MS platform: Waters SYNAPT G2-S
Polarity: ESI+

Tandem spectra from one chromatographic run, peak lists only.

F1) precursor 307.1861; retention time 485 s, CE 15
134.0482 55
152.1102 42
196.1372 34
207.8811 79
209.8772 28
218.1080 36
265.2191 34
266.0930 28
292.3102 66
301.1853 36
307.1890 100

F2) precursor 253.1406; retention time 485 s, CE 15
132.9032 37
141.0698 30
152.0374 34
160.0856 74
173.1333 40
176.1150 42
184.1130 100
194.9610 36

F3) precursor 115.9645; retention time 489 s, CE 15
112.7189 100

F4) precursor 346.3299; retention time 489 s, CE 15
131.0477 45
138.8376 43
154.0355 41
154.0863 76
241.3018 35
245.0148 27
250.1109 43
260.9152 29
288.1180 47
289.1067 47
291.0226 59
293.3478 100
294.2453 27
298.3062 27
299.3206 37
323.1628 49
328.1765 37
340.8236 29

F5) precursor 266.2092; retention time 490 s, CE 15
109.0103 43
117.0425 42
139.0081 54
139.0343 86
197.0638 54
208.0484 100
208.1424 43
210.1209 80
210.2646 43
226.1413 66
228.1842 77
253.0534 43
254.0462 83

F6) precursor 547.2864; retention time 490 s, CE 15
133.0871 65
135.1190 80
212.0290 58
220.8441 88
275.1154 35
301.9200 45
302.1607 38
324.1587 75
331.2608 50
373.1940 58
375.1805 100
386.8413 45
401.1368 45
410.8259 52
419.8868 38
435.0370 58
450.4319 75
482.3723 38
505.2813 35

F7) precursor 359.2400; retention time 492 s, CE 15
102.9701 1
118.8349 2
145.0878 1
180.0618 2
189.0543 1
198.8816 2
220.1516 2
261.0146 1
267.8695 2
271.1571 2
298.1751 1
299.7480 2
300.8342 2
304.8776 1
306.0949 1
312.2914 1
313.0084 1
317.1565 1
321.1747 2
336.7917 2
337.8150 1
341.6775 1
346.9701 2
347.8470 1
353.8934 1
356.6738 1
356.8500 1
359.2391 100

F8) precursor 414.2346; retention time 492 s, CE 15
129.0686 46
130.0489 24
140.0706 20
143.0868 19
171.1159 23
191.9754 18
203.1746 28
207.9817 21
209.2169 15
216.0993 18
218.8927 23
221.0221 16
225.9821 34
248.9698 36
262.1298 20
290.7921 26
306.2341 17
315.8138 14
317.3624 21
326.1190 14
344.0489 15
349.0005 20
352.0868 24
396.2277 25
397.3065 18
401.2814 19
414.2350 100

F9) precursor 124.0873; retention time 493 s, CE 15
124.0885 100

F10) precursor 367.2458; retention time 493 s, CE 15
154.0805 34
184.8866 44
199.1328 100
219.2124 34
268.2632 30
300.2339 34
307.9633 28
309.2591 54
320.0541 30
321.2453 42
322.2430 28
327.2334 30
363.3850 30

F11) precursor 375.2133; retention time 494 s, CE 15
123.0451 67
125.0712 89
133.1042 47
191.1163 100
200.8652 39
205.0815 47
229.0151 53
233.1726 44
273.7920 75
300.8887 58
314.2990 86
331.2244 86
359.9816 50

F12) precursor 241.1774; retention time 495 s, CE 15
105.1306 30
106.8971 25
110.0840 31
111.9723 26
113.0503 41
116.1022 25
124.9848 32
125.0438 35
134.1663 25
134.9365 37
137.9233 42
142.9745 39
148.9194 63
148.9292 30
159.9031 62
171.1055 47
180.1989 37
186.0443 46
188.9080 29
201.9558 37
204.9407 30
206.8705 26
223.9147 42
224.0254 54
227.9895 39
231.0715 26
236.0317 46
236.0396 100

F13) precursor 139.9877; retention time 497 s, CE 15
100.9566 100

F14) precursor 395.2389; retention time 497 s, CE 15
114.9849 45
123.1179 83
129.0683 91
134.0926 48
148.1138 66
149.0843 46
153.0010 40
160.1281 71
160.2016 66
216.8362 65
222.8336 100
222.9093 54
227.0197 51
276.8192 54
292.9105 51
293.1779 80
311.1878 51
315.1474 77
317.8895 97
327.1560 89
333.1167 97
378.2583 40

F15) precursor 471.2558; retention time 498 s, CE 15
102.0620 64
109.1024 61
163.1111 67
171.0728 47
182.1140 39
207.1160 67
233.8303 100
257.2263 42
266.8065 58
276.9783 44
282.8763 44
303.2584 50
311.1878 92
344.1521 67
350.9962 47
351.1300 39
371.1449 58
385.1819 56
412.2542 100
413.2074 64
453.3057 100
454.3181 39
457.2769 42
457.3313 44

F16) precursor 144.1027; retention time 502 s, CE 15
102.0542 100
144.1037 100

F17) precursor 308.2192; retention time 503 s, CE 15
106.9261 33
113.0269 35
124.0679 37
127.8669 46
148.8794 38
152.0779 49
157.0260 49
158.0704 64
165.0952 42
165.9454 38
171.0101 68
173.1358 35
177.0370 39
180.0107 49
186.0353 57
189.1576 33
198.8812 54
199.8925 43
222.1679 42
228.2676 42
236.1893 35
247.7474 65
250.8988 52
255.0694 36
264.0086 38
266.3219 41
290.0448 51
308.2193 100

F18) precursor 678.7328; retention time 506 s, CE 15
213.1031 23
258.2781 41
260.1155 24
261.1295 35
283.0804 25
296.7971 27
326.7767 42
336.9085 56
346.8472 25
361.2083 39
383.2190 38
388.8539 24
445.6543 30
455.8301 34
459.1801 24
486.7579 21
496.3131 28
565.5546 61
577.1193 28
588.7015 21
590.2241 39
620.9750 24
665.6248 100
671.5571 21

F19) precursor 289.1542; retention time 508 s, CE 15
106.9446 69
121.0273 100
133.9788 62
135.0916 62
135.1059 93
157.0419 93
177.9180 69
177.9253 52
199.0975 55
217.1067 52
222.0108 52
233.1499 52
259.0887 97

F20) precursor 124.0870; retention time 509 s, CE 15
120.3392 100

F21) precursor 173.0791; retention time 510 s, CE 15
112.9419 100
117.0570 29
130.0664 31
135.0668 31
136.0978 29
142.0747 55
146.0996 43
158.1140 51

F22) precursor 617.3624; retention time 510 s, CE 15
114.1366 43
283.3341 43
288.1529 49
309.1597 43
321.2040 36
323.8636 36
335.2217 51
377.1519 58
381.6991 81
425.2638 94
439.0870 68
444.1228 49
449.1601 49
481.4883 49
483.2387 36
485.5718 64
491.1496 53
508.2829 42
517.1210 60
523.1324 57
524.6277 49
556.1954 89
566.3205 100
573.3691 55
578.1784 43
579.7487 55
593.5527 57
617.3553 59

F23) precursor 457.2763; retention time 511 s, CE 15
313.1628 1
457.2763 100

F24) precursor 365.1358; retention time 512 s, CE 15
105.0679 61
125.0948 81
131.8974 71
197.8717 49
201.1659 45
208.9177 94
222.1594 100
227.0577 45
289.8306 74
309.3304 58
317.2528 97
325.0295 49
351.2240 97

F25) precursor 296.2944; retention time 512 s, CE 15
134.9738 35
141.1229 44
158.0376 58
191.9693 74
192.8262 35
218.8557 72
225.2748 63
233.7951 40
234.7639 60
244.8267 100
254.1592 58
256.0999 37
257.2015 95
261.2813 53
290.9836 37
296.2921 42

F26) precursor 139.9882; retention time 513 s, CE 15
110.5478 69
110.8135 100

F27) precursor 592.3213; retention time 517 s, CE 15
151.9109 6
155.0652 5
184.8931 5
210.9486 5
211.0694 4
271.1442 4
300.2440 3
300.9043 3
303.1462 7
310.0865 4
324.8632 5
333.6551 3
340.8109 6
354.9797 4
358.8859 9
360.2836 8
362.4075 3
385.1777 4
388.7934 4
394.9889 3
425.2565 5
427.2200 4
443.1907 4
480.5557 4
507.2733 3
530.3150 4
589.3433 3
592.3216 100

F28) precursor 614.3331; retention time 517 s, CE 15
127.0536 25
180.0993 43
208.0315 24
220.1151 55
268.1333 34
313.0014 30
338.7487 53
382.1667 54
384.1659 36
392.6940 23
400.3855 27
407.2081 24
415.7194 31
419.3782 40
440.0172 76
446.8141 47
460.6827 31
495.9246 39
513.0638 45
527.8470 29
542.7146 24
545.4241 100
581.3364 24
586.9844 65
595.3442 99
604.7838 39
606.3947 51
614.3375 29

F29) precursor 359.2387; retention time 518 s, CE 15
104.0643 6
119.0857 13
132.0491 8
170.8702 4
182.8913 6
226.9473 13
255.8355 4
267.9128 4
268.3065 6
269.3012 4
319.1648 7
341.1465 4
359.2411 100

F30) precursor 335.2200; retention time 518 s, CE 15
135.1189 93
148.9928 33
152.9486 44
155.0012 33
164.8688 58
165.1115 37
175.1501 49
262.1405 100
319.1634 40
335.2217 55

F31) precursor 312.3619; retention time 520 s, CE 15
104.0217 6
129.1582 7
136.8929 5
151.9647 5
157.2062 5
165.1312 6
172.7977 11
176.7813 5
177.1011 5
185.9347 6
200.1413 8
209.2421 11
210.0576 7
215.0181 9
236.9827 5
254.7204 11
261.8249 6
263.0146 13
269.8416 13
273.9494 5
274.8102 8
275.7154 5
279.1253 5
282.0332 11
282.1029 5
296.3278 8
297.2936 6
312.3643 100

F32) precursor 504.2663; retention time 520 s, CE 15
109.1006 15
122.1051 18
142.9374 16
146.0271 20
167.1101 20
215.0910 25
218.0641 33
219.1772 18
240.1084 20
242.9342 16
246.1730 16
270.9080 20
291.1690 31
296.8002 16
331.2609 18
336.7825 23
349.1537 20
352.0338 16
362.8035 16
375.1214 24
395.3668 20
395.8928 16
405.2234 16
452.6728 16
482.4361 18
496.5875 41
499.0570 16
504.2691 100

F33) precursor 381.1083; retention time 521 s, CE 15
100.0734 61
101.0434 43
130.0799 60
132.1719 24
136.9907 37
283.2571 31
284.0406 55
289.0723 42
300.7782 32
303.9819 65
316.0217 60
316.8585 26
320.8563 27
325.1333 56
345.0809 52
363.1422 34
363.3346 24
368.6688 58
370.6689 44
377.1856 100

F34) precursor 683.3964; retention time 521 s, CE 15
182.0289 5
184.8867 11
211.9689 9
235.9987 6
331.1705 7
372.9075 11
405.3391 9
405.7739 6
421.2378 11
463.2520 7
506.6809 8
553.3814 13
555.0106 9
569.9883 6
580.8787 6
594.1630 6
603.0073 6
623.2998 6
630.6961 7
639.3724 15
639.6968 16
640.0341 22
640.3491 8
640.3708 6
656.3976 7
668.2983 6
680.3780 13
683.3944 100

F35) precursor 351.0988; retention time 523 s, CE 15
105.0279 67
112.9923 74
114.9525 74
126.9881 89
128.0572 100
151.9525 57
152.1453 61
164.8791 72
195.7732 76
198.9695 65
227.2448 76
231.0034 93
243.1352 65
250.9131 89
267.9152 87
276.9509 67
278.6999 70
283.9404 61
286.8693 83
289.6925 86
295.9122 57
301.8898 70
305.8729 61
306.1019 85
312.8393 63
316.2608 87
318.9108 67
351.0992 98

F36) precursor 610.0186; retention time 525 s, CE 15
160.9745 5
186.9817 5
196.1129 9
212.0931 4
224.0348 7
244.8910 9
264.1934 6
301.0830 6
355.0663 11
392.1706 6
405.1654 4
451.2258 11
527.5381 6
539.2790 21
548.3837 6
549.3463 5
551.3203 11
552.3161 6
561.1671 12
562.2682 9
565.9924 14
566.3325 11
585.3231 16
586.3282 15
593.6363 5
594.9901 7
595.3244 9
610.0220 100

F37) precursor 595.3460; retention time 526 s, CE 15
132.9852 8
160.9773 5
184.0739 10
213.0112 5
242.9303 5
252.0486 4
309.2824 4
310.2773 4
312.8289 4
342.0469 6
360.7869 4
390.1770 4
434.2342 4
441.9236 5
464.8294 4
493.2545 10
494.7116 4
514.3020 10
525.1187 4
551.6537 9
551.9872 7
552.3173 15
552.5131 13
565.3151 10
566.6714 7
581.2667 7
589.3376 4
595.3444 100

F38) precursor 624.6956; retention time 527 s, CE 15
123.0791 9
212.8867 10
241.1459 10
254.0333 12
311.3027 7
320.1145 8
325.1904 9
346.7902 6
359.2174 6
375.2042 7
376.2100 6
381.0603 6
391.0937 6
394.7803 7
409.7910 7
470.0995 7
474.7223 7
521.9808 19
525.2881 10
536.9742 8
561.1923 10
566.3354 8
581.1605 9
581.3220 13
581.6705 12
581.6799 7
595.3591 18
624.6962 100

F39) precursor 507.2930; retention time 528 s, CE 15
108.0661 3
134.8290 2
161.0469 3
178.1294 3
182.1834 3
184.8891 2
207.0837 3
218.0578 4
237.1274 2
291.7878 2
300.3728 2
331.1717 3
353.1747 2
363.4089 2
367.8335 2
373.4255 3
397.2153 4
401.3040 3
430.1047 3
451.2407 3
463.7598 4
481.5166 2
487.2181 3
490.6726 3
494.5810 4
502.2199 3
504.2891 3
507.2926 100

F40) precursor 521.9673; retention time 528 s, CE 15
104.1069 4
134.9721 4
184.0737 27
199.0990 4
206.9715 3
288.2742 5
297.3051 3
310.3479 4
334.3927 3
337.2773 7
338.2710 4
350.2399 3
381.7928 4
403.6507 3
404.8650 4
409.7588 3
452.2278 5
452.2357 5
453.2174 3
455.1892 5
460.6860 4
463.2099 4
478.2755 3
482.7393 5
490.3891 4
492.2823 5
511.7708 3
521.9674 100

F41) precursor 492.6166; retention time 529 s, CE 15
175.8875 27
215.1244 34
232.8546 33
242.1174 43
243.1199 58
243.1242 29
260.8977 28
273.1352 56
291.2277 35
300.8843 32
337.1176 40
346.1220 25
351.0750 35
358.1485 23
361.1824 25
385.0490 36
407.2049 36
416.0555 33
421.2133 28
422.2292 23
425.8093 23
433.0401 36
436.2515 25
437.8596 23
438.7529 49
449.9987 37
455.3105 26
484.1178 100

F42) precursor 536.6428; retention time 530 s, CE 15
121.0653 7
133.0864 6
183.0812 6
184.8885 4
186.9129 7
190.9996 11
243.1220 10
245.0513 5
251.9438 7
271.9872 5
281.0537 4
283.0488 8
357.1468 4
361.2292 6
365.4286 6
403.8116 8
406.0602 10
409.9171 5
435.2208 6
436.7046 5
461.4395 6
467.4426 11
481.2662 5
485.7632 9
495.2903 9
495.3360 5
528.3134 9
536.6453 100

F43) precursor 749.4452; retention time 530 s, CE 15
164.9221 2
200.8669 3
270.7300 2
271.1515 3
380.8195 2
400.7522 2
463.2601 2
465.2490 2
472.4490 3
502.3288 2
509.2779 2
515.7699 2
548.0513 3
551.2995 2
556.2491 3
607.1410 3
613.8970 3
618.3465 3
642.8223 2
661.4135 4
671.3773 2
676.5487 2
683.8899 6
706.3867 3
719.6359 3
727.7131 3
745.3488 3
749.4420 100

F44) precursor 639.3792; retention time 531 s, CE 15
109.9649 1
185.8216 1
202.1639 1
253.9598 1
287.1469 1
317.6558 1
324.2964 1
326.9347 1
332.7647 1
342.2923 1
405.1801 1
407.2801 1
426.0284 1
434.5013 1
460.2365 1
467.0186 1
542.7676 1
554.2891 1
596.3242 1
597.3282 1
604.6830 1
607.2408 1
612.5621 1
617.3574 1
622.4141 1
631.2217 1
631.5026 1
639.3806 100

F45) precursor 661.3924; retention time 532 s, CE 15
175.0954 1
202.2141 1
247.1079 1
265.0822 1
343.7192 1
365.1305 1
380.2736 1
390.8773 1
396.0674 1
441.2343 1
498.9969 2
503.9082 2
550.4280 1
555.7147 1
562.5069 2
581.3187 1
596.3541 1
614.4462 1
616.3597 1
618.3420 2
631.8523 1
632.6847 2
632.9319 1
639.3705 1
653.9984 1
655.3493 1
657.1262 1
661.3916 100

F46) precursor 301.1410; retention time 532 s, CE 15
104.9807 59
120.0885 68
137.0085 62
138.0101 56
143.0588 47
150.1279 44
155.0612 41
161.8029 62
190.0877 62
214.9725 44
231.1369 44
239.2217 100
278.8754 56
285.1769 68
297.7173 82

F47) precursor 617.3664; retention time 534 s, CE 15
190.0815 4
210.1370 4
229.1080 7
279.0975 5
383.4126 5
390.8129 5
420.9196 3
428.3552 5
435.2126 4
442.0691 3
450.0900 4
452.1026 3
463.2529 4
511.3279 4
516.2221 4
522.6545 6
542.6921 5
543.1799 11
565.7150 4
574.8096 4
575.3510 4
582.6085 5
583.3967 5
588.8284 7
594.9967 5
595.6508 4
602.6553 5
617.3678 100

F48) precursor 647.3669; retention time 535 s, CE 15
132.0850 14
144.0644 8
291.2305 13
292.8738 9
293.2020 13
336.0695 9
365.1317 10
387.1106 13
388.9624 8
404.7197 20
419.2644 13
434.9478 10
449.7278 11
466.7128 14
468.7695 10
477.2461 9
480.2468 20
486.8945 12
495.2623 17
507.8077 11
534.6878 11
558.9623 9
580.3266 12
582.1859 8
589.3646 10
619.7394 9
647.3591 28
647.3702 100

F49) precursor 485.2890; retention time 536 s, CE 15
101.0943 2
159.9801 3
181.0848 3
185.0789 2
198.8016 2
206.1536 3
258.8016 2
261.0096 2
261.9993 3
269.8656 2
271.8466 3
284.0220 2
314.1665 2
314.1792 3
330.6983 3
349.7166 3
355.3846 2
359.7975 2
393.7590 2
437.9021 2
441.2919 2
451.7227 2
456.6902 2
471.7980 2
472.9666 2
479.2491 3
482.2305 2
485.2904 100

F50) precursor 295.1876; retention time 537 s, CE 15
111.1023 45
141.0706 76
142.0790 97
208.1235 85
211.1221 100
228.1046 61
236.1144 64
291.8526 52

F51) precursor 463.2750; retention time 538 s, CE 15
152.0317 2
155.0658 2
184.8913 3
185.0784 3
212.8928 2
287.1469 4
292.2920 3
292.2998 5
292.3064 4
310.8720 3
315.1833 2
325.1393 2
327.3421 3
332.1881 2
341.1712 3
370.9451 4
375.2064 2
377.1824 4
391.1986 6
402.0279 3
424.0959 2
425.2936 4
425.7248 3
434.1486 2
435.2109 3
453.3419 3
454.0460 2
463.2751 100
